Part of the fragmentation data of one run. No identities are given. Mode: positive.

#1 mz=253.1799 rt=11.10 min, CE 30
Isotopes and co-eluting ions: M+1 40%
61.7794; I=100
80.1673; I=81
78.7895; I=78
100.8281; I=77
110.7782; I=73

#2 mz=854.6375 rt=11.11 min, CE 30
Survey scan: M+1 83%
184.0732; I=100
796.5975; I=9
326.0554; I=9
113.0856; I=7
358.2749; I=7

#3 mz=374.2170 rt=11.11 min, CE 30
65.4833; I=100
66.8647; I=96
110.4695; I=94
73.0191; I=93
99.7133; I=92
63.1820; I=91
60.3824; I=89
59.3202; I=81

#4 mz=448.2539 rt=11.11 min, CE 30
185.2243; I=100
264.7858; I=99
348.0005; I=86
177.0010; I=79

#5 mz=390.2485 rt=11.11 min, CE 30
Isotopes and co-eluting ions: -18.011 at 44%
149.0236; I=100
67.4030; I=17
148.3683; I=16
56.4897; I=16
194.6898; I=16

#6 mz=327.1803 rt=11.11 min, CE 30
56.6949; I=100
85.7772; I=89
236.3632; I=83
102.6976; I=82
140.9697; I=82

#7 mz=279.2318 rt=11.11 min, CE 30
149.0231; I=100
70.3373; I=7
58.5507; I=7
92.1642; I=6
52.0148; I=6
183.4685; I=6

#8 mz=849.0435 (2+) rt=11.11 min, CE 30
524.3128; I=100
518.3618; I=57
184.0738; I=34
1420.6357; I=20
525.3110; I=18
1087.6128; I=17
248.8707; I=16

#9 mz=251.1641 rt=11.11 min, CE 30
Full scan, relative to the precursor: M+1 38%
173.7727; I=100

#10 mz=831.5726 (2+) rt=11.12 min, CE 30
184.0731; I=100
659.5023; I=26
648.5066; I=23
660.5004; I=14
831.5714; I=12
772.4976; I=11
783.4943; I=11
843.5794; I=10
842.5693; I=10
524.3159; I=10
820.5821; I=7
185.0764; I=6
518.3629; I=5
626.5173; I=5
773.5050; I=5
784.5013; I=4
525.3167; I=4
649.5096; I=4

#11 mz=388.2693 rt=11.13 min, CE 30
88.1120; I=100
83.1681; I=46
318.4977; I=46
52.9241; I=42
278.8120; I=42
59.1278; I=41
185.3597; I=40
65.2041; I=38
69.5819; I=37

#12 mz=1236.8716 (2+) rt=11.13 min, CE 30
184.0734; I=100
783.5082; I=30
624.5289; I=23
282.3097; I=22

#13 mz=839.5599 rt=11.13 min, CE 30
518.3611; I=100
524.3149; I=92
184.0737; I=77
547.5446; I=41
191.9198; I=38
258.8517; I=35
91.9087; I=30

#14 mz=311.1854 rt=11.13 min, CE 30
75.1902; I=100
123.0803; I=96
94.2333; I=89

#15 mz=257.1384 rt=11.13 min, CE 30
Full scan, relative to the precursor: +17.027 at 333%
256.2657; I=100
257.1716; I=81

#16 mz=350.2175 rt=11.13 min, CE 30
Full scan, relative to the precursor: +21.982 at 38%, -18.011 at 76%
132.4532; I=100
271.2198; I=94
128.7880; I=93
65.6097; I=92
64.8504; I=83

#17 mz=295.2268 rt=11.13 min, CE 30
55.5808; I=100
63.4699; I=97
271.2036; I=93
190.0353; I=91
53.4850; I=87
55.5845; I=86

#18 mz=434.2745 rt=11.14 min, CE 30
329.6175; I=100
51.5961; I=99
126.7061; I=98
172.7782; I=97
241.6279; I=89
164.6732; I=86
387.7089; I=85

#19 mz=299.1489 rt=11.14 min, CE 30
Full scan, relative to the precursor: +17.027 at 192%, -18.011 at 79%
103.5724; I=100
116.7266; I=92
108.4544; I=92
249.3989; I=87

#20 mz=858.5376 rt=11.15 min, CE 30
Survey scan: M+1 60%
162.9568; I=100
799.4797; I=89
184.0739; I=55
858.5427; I=47
662.6766; I=37
805.0228; I=34
412.7815; I=32
541.9276; I=32
642.3048; I=32

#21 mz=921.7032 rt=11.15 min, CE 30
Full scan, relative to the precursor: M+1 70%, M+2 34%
184.0745; I=100
653.7136; I=37
289.0871; I=36
136.8204; I=35

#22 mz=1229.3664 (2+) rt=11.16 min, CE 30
184.0734; I=100
842.5574; I=23
659.5021; I=20
660.5089; I=18
783.4903; I=16
759.4930; I=16
818.5786; I=15
636.4974; I=15
568.9406; I=13
244.1408; I=13
635.4923; I=13
554.3024; I=13
260.2263; I=13
440.5852; I=13
372.7248; I=12

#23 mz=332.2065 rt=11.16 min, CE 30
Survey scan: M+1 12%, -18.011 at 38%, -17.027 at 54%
153.1618; I=100
115.0755; I=99
68.0882; I=94
218.1863; I=92
258.2374; I=90
144.0134; I=84

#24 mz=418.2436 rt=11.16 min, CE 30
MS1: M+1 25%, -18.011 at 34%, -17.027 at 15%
88.1121; I=100
321.7002; I=86
67.0363; I=78
314.7703; I=76

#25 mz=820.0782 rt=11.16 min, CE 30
184.0734; I=100
86.0963; I=3
124.9996; I=2

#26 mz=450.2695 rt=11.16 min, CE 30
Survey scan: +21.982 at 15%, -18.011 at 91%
162.8721; I=100
429.2471; I=84
52.3274; I=74
178.9705; I=65

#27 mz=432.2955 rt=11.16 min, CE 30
88.1119; I=100
365.7339; I=63
409.3365; I=63
155.5901; I=58

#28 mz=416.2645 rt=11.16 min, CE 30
88.1118; I=100
125.1307; I=57
302.8394; I=56
123.0810; I=54

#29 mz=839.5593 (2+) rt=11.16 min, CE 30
184.0731; I=100
470.1491; I=40
302.4156; I=40

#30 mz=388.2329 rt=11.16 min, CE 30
88.1121; I=100
67.8944; I=29
104.0384; I=24
50.0401; I=24

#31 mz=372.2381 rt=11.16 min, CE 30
88.1120; I=100
219.8672; I=58
116.0240; I=54
305.9498; I=53

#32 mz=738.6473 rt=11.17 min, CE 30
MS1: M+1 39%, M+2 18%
184.0731; I=100
315.3176; I=3
280.8628; I=3
633.1015; I=3
99.9284; I=3
83.0187; I=3
489.8644; I=3

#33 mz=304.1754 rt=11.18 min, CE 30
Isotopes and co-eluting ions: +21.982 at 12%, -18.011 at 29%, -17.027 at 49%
166.8739; I=100
98.2442; I=99
119.2620; I=98
159.0432; I=95
58.1472; I=94
91.4280; I=91
52.8497; I=87

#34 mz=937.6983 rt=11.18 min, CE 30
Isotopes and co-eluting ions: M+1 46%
184.0734; I=100
302.0136; I=12
524.3146; I=10
101.9289; I=9
338.0544; I=9
821.0945; I=9
237.8316; I=9
448.7241; I=8
133.0011; I=8
673.0646; I=8
571.2283; I=8
383.7157; I=8

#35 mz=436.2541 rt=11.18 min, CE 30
149.0233; I=100
99.0440; I=39
82.8839; I=36
106.9613; I=32
89.0834; I=31

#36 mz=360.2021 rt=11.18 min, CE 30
88.1119; I=100
155.1552; I=40
221.0971; I=34
80.9088; I=32

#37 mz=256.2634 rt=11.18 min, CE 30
256.2630; I=100
70.6924; I=23
87.1631; I=21
193.1225; I=20
63.3140; I=17
88.2866; I=17

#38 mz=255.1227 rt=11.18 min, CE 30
101.0051; I=100
237.1867; I=99
209.1169; I=96
175.0613; I=82
175.1504; I=81

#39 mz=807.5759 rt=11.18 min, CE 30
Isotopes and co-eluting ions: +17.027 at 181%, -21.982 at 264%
184.0732; I=100
86.0961; I=3
146.9812; I=2
624.5011; I=1
124.9996; I=1

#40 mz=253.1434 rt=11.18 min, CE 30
59.4846; I=100
171.6723; I=99
118.2534; I=96
98.5429; I=87
146.7744; I=86

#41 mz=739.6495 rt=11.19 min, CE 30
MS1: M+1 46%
184.0731; I=100
599.5063; I=27
185.0762; I=8
95.0854; I=6
278.0302; I=6
556.0045; I=5
328.3206; I=5
505.5761; I=5

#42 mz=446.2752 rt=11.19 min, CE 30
88.1120; I=100
124.8611; I=54
349.0843; I=51
310.7646; I=46
116.0801; I=45
147.9787; I=43

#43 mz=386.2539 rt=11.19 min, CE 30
88.1121; I=100
109.0643; I=44
91.3357; I=39
88.6110; I=39
52.5804; I=39
59.2917; I=38

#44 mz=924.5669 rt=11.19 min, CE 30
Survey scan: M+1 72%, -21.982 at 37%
659.5028; I=100
830.6149; I=50
146.9808; I=49
842.5687; I=40
729.7118; I=39
184.0723; I=38
727.6818; I=38

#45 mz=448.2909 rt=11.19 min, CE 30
88.1118; I=100
343.1303; I=45
143.9829; I=44
70.0572; I=41
327.7550; I=39
91.9157; I=39

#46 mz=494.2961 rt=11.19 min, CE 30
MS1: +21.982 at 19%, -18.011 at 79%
73.2253; I=100
55.2812; I=94
84.5739; I=83
229.9127; I=82
54.3536; I=81
144.1767; I=81
132.3612; I=76
129.6031; I=73

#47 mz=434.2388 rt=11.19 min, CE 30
88.1123; I=100
357.6410; I=97
58.6444; I=89
51.2805; I=87
159.7413; I=83
89.6843; I=82
410.2827; I=81
127.6208; I=80
92.3396; I=78
307.4663; I=75
56.3089; I=71

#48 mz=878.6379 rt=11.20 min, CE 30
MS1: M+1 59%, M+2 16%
184.0731; I=100
820.5871; I=8
185.0774; I=2
125.0007; I=2
641.9985; I=2

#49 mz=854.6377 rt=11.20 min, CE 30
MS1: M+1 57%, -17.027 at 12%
184.0732; I=100
796.5818; I=7
184.0430; I=2
125.0007; I=1
161.1571; I=1
836.6044; I=1
91.8684; I=1
132.0861; I=1
244.2379; I=1
118.8672; I=1

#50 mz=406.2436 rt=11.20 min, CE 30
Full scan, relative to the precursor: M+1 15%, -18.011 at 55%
88.1119; I=100
135.6829; I=85
172.7363; I=83
74.5174; I=76
125.8635; I=71
211.5479; I=70

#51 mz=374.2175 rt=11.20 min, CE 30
74.0960; I=100
88.1117; I=99
153.0932; I=93
291.7427; I=92
139.8979; I=90

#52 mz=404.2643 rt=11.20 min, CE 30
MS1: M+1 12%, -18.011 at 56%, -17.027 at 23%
88.1122; I=100
123.0796; I=67
130.1872; I=54
91.2584; I=51

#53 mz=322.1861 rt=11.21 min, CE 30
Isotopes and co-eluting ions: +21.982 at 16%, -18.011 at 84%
104.9651; I=100
58.2647; I=99
52.3096; I=81

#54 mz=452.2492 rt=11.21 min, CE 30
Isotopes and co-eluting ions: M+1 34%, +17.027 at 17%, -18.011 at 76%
133.0858; I=100
111.4322; I=95
151.5131; I=81
86.4546; I=72
92.6127; I=69
74.5871; I=68

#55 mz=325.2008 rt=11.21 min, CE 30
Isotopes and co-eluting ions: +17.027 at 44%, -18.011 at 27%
182.1153; I=100
194.7634; I=95

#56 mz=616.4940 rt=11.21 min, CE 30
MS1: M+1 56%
276.9474; I=100
283.2197; I=93
266.9705; I=92
303.9431; I=87

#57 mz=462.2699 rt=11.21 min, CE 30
126.7835; I=100
125.7353; I=100
184.0573; I=92
260.0701; I=92
57.2904; I=90
190.5898; I=86
80.5040; I=83
117.6479; I=81

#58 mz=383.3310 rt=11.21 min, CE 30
383.3309; I=100
76.3545; I=19
159.1178; I=18
85.6245; I=17
74.1956; I=16
73.4936; I=16
377.9531; I=15

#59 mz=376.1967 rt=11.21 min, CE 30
97.0651; I=100
319.6319; I=82
183.6205; I=69
198.5773; I=61

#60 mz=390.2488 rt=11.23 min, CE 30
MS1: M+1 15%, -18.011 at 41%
149.0230; I=100
86.4562; I=14
58.2870; I=14
283.9168; I=13
135.3433; I=13
107.6101; I=13
60.2979; I=13
52.8484; I=13
52.6373; I=13
50.5579; I=13
350.6881; I=12
115.6635; I=12
151.2004; I=11

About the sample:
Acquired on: Thermo Orbitrap ID-X Tribrid
Method: positive mode lipidomics, C18
Run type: pooled QC
Sample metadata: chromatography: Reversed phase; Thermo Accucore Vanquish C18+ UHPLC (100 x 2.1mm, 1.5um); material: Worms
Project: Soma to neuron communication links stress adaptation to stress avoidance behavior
